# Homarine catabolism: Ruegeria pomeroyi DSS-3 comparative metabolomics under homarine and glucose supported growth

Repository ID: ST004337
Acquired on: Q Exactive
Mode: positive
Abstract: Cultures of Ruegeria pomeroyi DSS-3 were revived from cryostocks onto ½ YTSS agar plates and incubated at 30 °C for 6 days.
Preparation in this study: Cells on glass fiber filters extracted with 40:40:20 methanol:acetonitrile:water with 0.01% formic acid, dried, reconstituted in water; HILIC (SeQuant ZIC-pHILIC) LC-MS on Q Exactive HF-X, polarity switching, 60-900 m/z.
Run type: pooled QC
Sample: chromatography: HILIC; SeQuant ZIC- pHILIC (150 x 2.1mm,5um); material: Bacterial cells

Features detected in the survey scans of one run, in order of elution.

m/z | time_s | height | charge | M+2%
131.1625 | 222 | 1.3e4 | - | -
74.0608 | 223 | 1.2e5 | - | -
108.0560 | 225 | 2.8e4 | - | -
124.0871 | 226 | 9.8e4 | - | -
137.0823 | 226 | 9.6e4 | - | -
252.1092 | 226 | 6.2e4 | - | -
126.0664 | 226 | 5.9e4 | - | -
123.0667 | 226 | 5.6e4 | - | -
117.0662 | 226 | 5.6e4 | - | -
154.0976 | 226 | 5.2e4 | - | -
170.0925 | 226 | 3.7e4 | - | -
179.0928 | 226 | 3.6e4 | - | -
194.1038 | 226 | 3.1e4 | - | -
208.1194 | 226 | 2.7e4 | - | -
166.0976 | 226 | 2.7e4 | - | -
153.0772 | 226 | 2.6e4 | - | -
193.1086 | 226 | 2.5e4 | - | -
148.0870 | 226 | 2.2e4 | - | -
142.0976 | 226 | 2.0e4 | - | -
220.1190 | 226 | 2.0e4 | - | -
178.1087 | 226 | 1.9e4 | - | -
156.1133 | 226 | 1.6e4 | - | -
144.0769 | 226 | 1.5e4 | - | -
141.1022 | 226 | 1.5e4 | - | -
191.0929 | 226 | 1.4e4 | - | -
177.1136 | 226 | 1.4e4 | - | -
141.0659 | 227 | 4.8e4 | - | -
164.0932 | 227 | 4.1e4 | - | -
169.1086 | 227 | 2.9e4 | - | -
163.0979 | 227 | 2.8e4 | - | -
151.1231 | 227 | 1.6e4 | - | -
304.2845 | 227 | 1.5e4 | - | -
124.0508 | 227 | 1.3e4 | - | -
134.0714 | 228 | 1.6e4 | - | -
141.0771 | 229 | 3.5e4 | - | -
165.0772 | 229 | 2.8e4 | - | -
175.0979 | 229 | 2.3e4 | - | -
365.3164 | 229 | 1.4e4 | - | -
292.0355 | 229 | 1.3e4 | - | -
122.0715 | 229 | 9.9e4 | - | -
136.0870 | 229 | 7.1e4 | - | -
100.0510 | 229 | 4.7e4 | - | -
128.0820 | 229 | 4.2e4 | - | -
99.0670 | 229 | 3.6e4 | - | -
149.0823 | 229 | 3.5e4 | - | -
152.0819 | 229 | 3.3e4 | - | -
155.0928 | 229 | 3.2e4 | - | -
217.1194 | 229 | 3.0e4 | - | -
139.0978 | 229 | 2.6e4 | - | -
150.1027 | 229 | 2.5e4 | - | -
168.1133 | 229 | 2.1e4 | - | -
181.1085 | 229 | 1.8e4 | - | -
161.0822 | 229 | 1.6e4 | - | -
244.1182 | 229 | 1.5e4 | - | -
139.1118 | 229 | 1.3e4 | - | -
153.1023 | 229 | 1.3e4 | - | -
72.0451 | 230 | 1.6e4 | - | -
164.0820 | 230 | 1.3e4 | - | -
139.0503 | 231 | 2.8e4 | - | -
168.0769 | 231 | 1.4e4 | - | -
116.0709 | 233 | 6.1e4 | - | -
234.1340 | 233 | 1.5e4 | - | -
364.3421 | 233 | 1.3e4 | - | -
213.0938 | 235 | 1.3e4 | - | -
112.0621 | 236 | 5.7e4 | - | -
336.3111 | 236 | 1.5e4 | - | -
105.0451 | 237 | 5.7e4 | - | -
96.0561 | 237 | 2.6e4 | - | -
120.0559 | 237 | 2.3e4 | - | -
352.2594 | 237 | 1.3e4 | - | -
191.1643 | 238 | 1.5e4 | - | -
144.0808 | 238 | 1.4e4 | - | -
102.0554 | 238 | 1.4e4 | - | -
120.0658 | 238 | 1.4e4 | - | -
194.0674 | 239 | 1.1e5 | 1 | -
162.1278 | 239 | 2.5e4 | - | -
121.0763 | 239 | 1.5e4 | - | -
70.0407 | 239 | 1.4e4 | - | -
366.3731 | 239 | 1.3e4 | - | -
278.2026 | 241 | 1.7e4 | - | -
438.3790 | 241 | 1.7e4 | - | -
169.1224 | 241 | 1.3e4 | - | -
220.1697 | 241 | 1.3e4 | - | -
335.1577 | 242 | 1.6e4 | - | -
79.0423 | 242 | 1.3e4 | - | -
330.2639 | 242 | 1.3e4 | - | -
184.1333 | 242 | 1.3e4 | - | -
188.0319 | 243 | 2.2e4 | - | -
228.2323 | 244 | 7.2e4 | - | -
183.1017 | 244 | 1.5e4 | - | -
226.0533 | 244 | 1.3e4 | - | -
150.1125 | 245 | 4.7e4 | - | -
250.1782 | 245 | 1.7e4 | - | -
218.9366 | 245 | 1.3e4 | - | -
161.1286 | 246 | 4.8e4 | - | -
244.2636 | 246 | 3.4e4 | - | -
258.2792 | 246 | 2.2e4 | - | -
188.1282 | 246 | 1.8e4 | - | -
105.0701 | 246 | 1.5e4 | - | -
175.1482 | 246 | 1.4e4 | - | -
180.1211 | 247 | 6.4e4 | - | -
163.0945 | 247 | 2.7e4 | - | -
150.0884 | 247 | 2.1e4 | - | -
210.0584 | 247 | 1.9e4 | - | -
182.1343 | 247 | 1.8e4 | - | -
135.0666 | 247 | 1.7e4 | - | -
284.2948 | 247 | 1.5e4 | - | -
226.2108 | 247 | 1.4e4 | - | -
95.0497 | 247 | 1.4e4 | - | -
170.1540 | 247 | 1.3e4 | - | -
230.2479 | 248 | 7.9e4 | - | -
132.0777 | 248 | 2.5e4 | - | -
302.3052 | 248 | 1.6e4 | - | -
132.0445 | 248 | 1.6e4 | - | -
272.2584 | 248 | 1.6e4 | - | -
163.1169 | 248 | 1.4e4 | - | -
143.1068 | 248 | 1.3e4 | - | -
124.0952 | 249 | 1.5e4 | - | -
229.2356 | 249 | 1.4e4 | - | -
394.3527 | 249 | 1.8e4 | - | -
218.1539 | 249 | 1.5e4 | - | -
257.2223 | 249 | 1.4e4 | - | -
380.3370 | 250 | 1.6e4 | - | -
101.0795 | 250 | 1.5e4 | - | -
371.3632 | 250 | 1.5e4 | - | -
227.1634 | 250 | 1.5e4 | - | -
125.0963 | 250 | 1.3e4 | - | -
150.0775 | 251 | 2.0e4 | - | -
130.1229 | 251 | 1.4e4 | - | -
164.1071 | 251 | 1.3e4 | - | -
107.0859 | 251 | 1.3e4 | - | -
160.1333 | 252 | 1.3e4 | - | -
340.3484 | 253 | 1.6e4 | - | -
286.2376 | 253 | 1.3e4 | - | -
80.9485 | 254 | 1.6e4 | - | -
135.1017 | 254 | 1.3e4 | - | -
318.3002 | 256 | 1.5e4 | - | -
123.0668 | 258 | 1.4e4 | - | -
174.1126 | 260 | 1.3e4 | - | -
246.2429 | 260 | 1.3e4 | - | -
316.3041 | 260 | 1.3e4 | - | -
218.2116 | 261 | 1.5e4 | - | -
155.1067 | 261 | 1.3e4 | - | -
360.3236 | 262 | 1.4e4 | - | -
192.9447 | 262 | 1.3e4 | - | -
234.0671 | 263 | 1.8e4 | - | -
221.1367 | 263 | 1.3e4 | - | -
107.9672 | 264 | 6.8e4 | - | -
91.0296 | 265 | 1.0e5 | - | -
280.1651 | 265 | 1.5e4 | - | -
251.1028 | 265 | 1.3e4 | - | -
181.1020 | 266 | 6.7e4 | - | -
319.0547 | 266 | 3.1e4 | - | -
408.3682 | 266 | 1.5e4 | - | -
681.4832 | 266 | 1.3e4 | - | -
123.9410 | 267 | 1.6e4 | - | -
245.0955 | 267 | 1.5e4 | - | -
135.0966 | 269 | 3.8e4 | - | -
162.0761 | 269 | 3.1e4 | - | -
148.9935 | 269 | 1.6e4 | - | -
89.0796 | 269 | 1.5e4 | - | -
133.0633 | 270 | 2.1e4 | - | -
172.1526 | 270 | 1.3e4 | - | -
165.0739 | 271 | 2.0e4 | - | -
482.4053 | 271 | 1.3e4 | - | -
102.0554 | 272 | 1.4e4 | - | -
115.0869 | 273 | 2.8e4 | - | -
117.1026 | 273 | 1.8e4 | - | -
350.3265 | 274 | 2.4e4 | - | -
148.0950 | 274 | 2.1e4 | - | -
134.0904 | 274 | 1.7e4 | - | -
262.2379 | 274 | 1.4e4 | - | -
68.0502 | 275 | 1.5e4 | - | -
127.0504 | 275 | 1.4e4 | - | -
69.0455 | 276 | 3.2e4 | - | -
166.0500 | 276 | 2.1e4 | - | -
218.1539 | 276 | 1.3e4 | - | -
247.1653 | 277 | 1.7e4 | - | -
220.1697 | 277 | 1.4e4 | - | -
101.0602 | 277 | 1.3e4 | - | -
405.1351 | 278 | 4.4e4 | - | -
344.2988 | 278 | 1.5e4 | - | -
195.1131 | 278 | 1.3e4 | - | -
330.2639 | 279 | 1.8e4 | - | -
227.1544 | 279 | 1.4e4 | - | -
230.1751 | 279 | 1.3e4 | - | -
220.1180 | 280 | 1.6e4 | - | -
377.1456 | 280 | 1.5e4 | - | -
120.0559 | 280 | 1.3e4 | - | -
304.2846 | 281 | 1.7e4 | - | -
172.1697 | 281 | 1.3e4 | - | -
170.1289 | 282 | 1.6e4 | - | -
462.1466 | 282 | 1.4e4 | - | -
392.2877 | 283 | 2.2e4 | - | -
259.1694 | 283 | 1.7e4 | - | -
124.0953 | 283 | 1.4e4 | - | -
147.0554 | 283 | 1.3e4 | - | -
167.0836 | 284 | 4.2e4 | - | -
198.1126 | 285 | 1.4e4 | - | -
181.1224 | 285 | 1.3e4 | - | -
